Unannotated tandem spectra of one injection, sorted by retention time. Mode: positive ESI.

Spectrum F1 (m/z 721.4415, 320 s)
181.063 (13) 337.179 (15) 338.180 (12) 355.191 (18) 369.217 (13) 391.239 (26) 401.650 (12) 407.276 (100) 408.278 (27) 481.279 (13)

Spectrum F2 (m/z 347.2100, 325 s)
113.061 (84) 216.143 (68) 218.002 (49) 275.204 (100) 297.059 (49) 305.146 (58) 307.179 (67) 331.229 (65) 345.164 (62) 345.211 (98)

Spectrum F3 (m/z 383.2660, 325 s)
237.164 (21) 239.043 (16) 247.204 (14) 267.156 (100) 268.161 (21) 297.127 (18) 325.214 (23) 347.224 (19) 349.238 (48) 381.293 (22)

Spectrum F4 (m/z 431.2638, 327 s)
141.014 (81) 153.041 (81) 229.097 (86) 267.168 (95) 282.911 (84) 292.937 (82) 345.021 (89) 365.160 (81) 379.246 (89) 429.219 (100)

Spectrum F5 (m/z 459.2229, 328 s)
201.129 (5) 229.166 (5) 319.100 (5) 339.193 (18) 381.233 (5) 392.252 (5) 399.215 (100) 400.219 (23) 401.220 (5) 457.250 (6)

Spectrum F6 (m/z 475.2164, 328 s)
111.007 (6) 191.077 (7) 327.183 (7) 349.679 (6) 407.274 (13) 408.271 (9) 415.211 (100) 416.212 (31) 431.248 (6) 473.255 (8)

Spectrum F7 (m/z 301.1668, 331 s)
123.086 (50) 151.008 (49) 191.112 (100) 199.096 (54) 241.150 (51) 263.128 (61) 263.158 (72) 265.929 (50) 281.145 (72) 299.134 (51)

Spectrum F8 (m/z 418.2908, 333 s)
290.203 (64) 299.203 (47) 299.706 (21) 309.172 (100) 327.184 (28) 345.194 (23) 393.786 (21) 402.289 (60) 402.791 (40) 415.247 (54)

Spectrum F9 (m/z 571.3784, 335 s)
279.194 (11) 301.175 (100) 302.178 (22) 311.125 (6) 313.126 (8) 315.193 (14) 317.151 (25) 319.134 (12) 568.336 (14) 569.336 (17)

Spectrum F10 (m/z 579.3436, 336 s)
225.186 (13) 279.193 (27) 290.157 (13) 293.210 (12) 301.176 (100) 309.182 (68) 310.182 (19) 320.259 (20) 321.128 (23) 321.184 (19)

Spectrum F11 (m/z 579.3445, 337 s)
254.088 (15) 279.193 (18) 293.208 (16) 301.175 (100) 302.178 (20) 309.182 (58) 320.255 (43) 321.196 (15) 323.217 (17) 577.337 (20)

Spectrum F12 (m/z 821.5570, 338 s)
295.158 (100) 296.162 (25) 301.174 (7) 313.170 (53) 314.173 (8) 551.363 (95) 552.365 (37) 553.367 (5) 565.376 (30) 566.379 (9)

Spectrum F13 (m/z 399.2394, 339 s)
105.077 (61) 149.050 (57) 194.087 (69) 243.205 (53) 269.206 (54) 295.161 (52) 357.134 (56) 357.165 (54) 396.278 (100) 397.289 (90)

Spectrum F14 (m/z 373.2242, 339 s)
100.077 (14) 105.070 (16) 109.103 (17) 111.118 (14) 263.135 (16) 293.208 (100) 294.213 (26) 295.152 (19) 342.240 (24) 357.263 (14)

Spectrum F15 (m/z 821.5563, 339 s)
295.158 (100) 296.161 (20) 313.168 (69) 331.177 (12) 431.277 (11) 551.360 (99) 552.364 (27) 553.364 (10) 565.377 (22) 566.380 (14)

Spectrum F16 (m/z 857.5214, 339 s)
229.003 (7) 301.175 (100) 302.177 (18) 373.243 (8) 409.294 (10) 415.208 (7) 463.301 (9) 575.347 (8) 579.360 (16) 598.307 (13)

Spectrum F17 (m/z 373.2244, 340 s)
105.070 (22) 164.105 (25) 177.130 (16) 188.106 (22) 230.164 (16) 281.141 (23) 293.208 (100) 294.211 (22) 342.240 (30) 343.247 (20)

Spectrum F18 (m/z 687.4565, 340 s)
295.155 (3) 301.175 (100) 302.177 (21) 303.177 (4) 409.289 (12) 414.262 (12) 415.269 (5) 416.260 (4) 421.248 (4) 436.239 (5)

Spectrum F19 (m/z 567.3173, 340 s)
233.101 (21) 279.103 (33) 280.111 (27) 293.208 (100) 294.210 (84) 297.113 (31) 301.173 (44) 309.182 (28) 535.307 (41) 565.373 (24)

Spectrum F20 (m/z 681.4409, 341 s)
240.101 (9) 295.161 (13) 301.177 (41) 302.175 (11) 313.169 (18) 409.293 (100) 410.295 (34) 414.260 (91) 415.265 (17) 679.357 (9)

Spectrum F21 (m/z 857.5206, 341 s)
301.174 (100) 302.177 (27) 303.185 (12) 374.236 (11) 378.123 (12) 390.250 (10) 409.286 (25) 451.292 (12) 464.300 (10) 587.354 (11)

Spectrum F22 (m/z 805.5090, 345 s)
199.096 (12) 295.157 (14) 313.170 (7) 396.251 (10) 409.292 (16) 410.295 (15) 414.262 (100) 415.264 (27) 549.288 (8) 551.361 (17)

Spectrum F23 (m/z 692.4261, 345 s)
122.093 (11) 279.201 (14) 301.175 (100) 302.179 (32) 359.213 (11) 409.295 (11) 414.261 (10) 436.243 (21) 436.291 (11) 437.240 (12)

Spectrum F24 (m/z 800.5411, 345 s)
199.096 (9) 364.225 (6) 396.252 (6) 407.275 (28) 408.277 (7) 409.293 (100) 410.294 (29) 411.296 (7) 414.261 (56) 415.264 (9)

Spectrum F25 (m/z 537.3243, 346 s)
279.194 (100) 280.197 (16) 281.201 (3) 323.147 (7) 324.149 (2) 408.255 (2) 535.385 (2)

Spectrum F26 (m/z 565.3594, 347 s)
279.105 (15) 281.147 (9) 293.208 (100) 294.211 (48) 295.162 (8) 295.208 (11) 297.117 (15) 309.203 (9) 430.765 (9) 563.359 (12)

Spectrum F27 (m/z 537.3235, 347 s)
279.193 (100) 280.196 (21) 323.147 (14) 324.149 (3) 535.377 (3)

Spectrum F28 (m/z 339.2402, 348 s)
154.119 (62) 251.162 (38) 277.218 (39) 295.154 (94) 308.260 (100) 313.168 (49) 324.204 (37) 331.176 (37) 337.195 (96) 337.230 (56)

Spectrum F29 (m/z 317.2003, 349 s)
109.101 (78) 133.100 (74) 155.107 (59) 161.026 (56) 187.076 (52) 225.218 (57) 257.186 (100) 277.155 (49) 305.181 (55) 315.194 (62)

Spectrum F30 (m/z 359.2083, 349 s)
105.071 (5) 137.057 (8) 179.148 (7) 182.161 (6) 222.164 (8) 279.193 (100) 280.196 (27) 299.202 (12) 310.274 (6) 357.203 (7)

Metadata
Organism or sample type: Cyanobacteria
Acquired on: maXis
Study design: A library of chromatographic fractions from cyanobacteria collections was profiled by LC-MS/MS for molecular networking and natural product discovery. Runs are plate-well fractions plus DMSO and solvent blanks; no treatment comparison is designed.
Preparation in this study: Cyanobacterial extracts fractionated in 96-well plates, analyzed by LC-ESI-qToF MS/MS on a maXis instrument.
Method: LC-ESI-qToF MS/MS, maXis
Title: Cyanobacteria
